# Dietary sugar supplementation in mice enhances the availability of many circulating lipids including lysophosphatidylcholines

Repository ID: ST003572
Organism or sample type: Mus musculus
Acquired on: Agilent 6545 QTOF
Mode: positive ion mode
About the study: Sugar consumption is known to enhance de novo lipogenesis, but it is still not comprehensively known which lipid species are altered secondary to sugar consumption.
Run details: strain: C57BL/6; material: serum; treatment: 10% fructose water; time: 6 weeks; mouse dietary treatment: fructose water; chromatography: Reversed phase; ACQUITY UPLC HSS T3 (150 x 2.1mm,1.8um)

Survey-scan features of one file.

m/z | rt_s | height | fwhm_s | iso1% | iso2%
623.6 | 1251 | 7.3e2 | 6 | - | -
722.6 | 1252 | 2.2e3 | 3 | 26 | -
725.6 | 1252 | 6.6e2 | 4 | - | -
644.6 | 1252 | 2.1e3 | 6 | 54 | -
709.7 | 1252 | 1.2e3 | 5 | - | -
301.2 | 1252 | 6.1e2 | 9 | - | -
812.5 | 1252 | 4.0e2 | 5 | - | -
808.7 | 1252 | 3.9e2 | 15 | - | -
604.6 | 1253 | 7.4e2 | 6 | 54 | -
622.6 | 1253 | 1.8e3 | 6 | - | -
319.2 | 1253 | 8.7e2 | 9 | - | -
794.7 | 1253 | 6.9e2 | 3 | 62 | -
663.5 | 1253 | 4.0e2 | 13 | - | -
663.6 | 1254 | 1.5e3 | 10 | - | -
705.6 | 1254 | 1.2e3 | 9 | - | -
370.4 | 1255 | 1.4e3 | 13 | - | -
743.5 | 1255 | 1.0e3 | 14 | 52 | -
725.6 | 1255 | 7.1e2 | 7 | - | -
788.5 | 1255 | 3.9e2 | 8 | - | -
760.5 | 1256 | 4.2e2 | 21 | - | -
739.6 | 1256 | 4.1e2 | 9 | - | -
277.2 | 1256 | 4.0e2 | 7 | - | -
719.5 | 1256 | 1.1e3 | 9 | 49 | -
726.6 | 1256 | 4.3e2 | 5 | - | -
782.7 | 1257 | 2.1e3 | 9 | 64 | 21
664.6 | 1257 | 7.6e2 | 9 | - | -
295.2 | 1257 | 8.2e2 | 10 | - | -
529.5 | 1258 | 4.1e2 | 6 | - | -
911.7 | 1258 | 4.1e2 | 9 | - | -
624.6 | 1258 | 4.5e2 | 14 | - | -
730.6 | 1260 | 8.0e2 | 6 | 66 | -
576.5 | 1260 | 9.1e2 | 5 | 36 | -
665.5 | 1261 | 7.9e2 | 7 | 58 | -
747.6 | 1263 | 3.8e2 | 6 | - | -
848.7 | 1263 | 4.6e2 | 6 | - | -
816.7 | 1264 | 8.1e2 | 6 | - | -
746.6 | 1264 | 7.7e2 | 6 | - | -
767.5 | 1264 | 5.5e2 | 7 | - | -
830.7 | 1264 | 3.7e2 | 4 | - | -
629.5 | 1265 | 4.1e2 | 3 | - | -
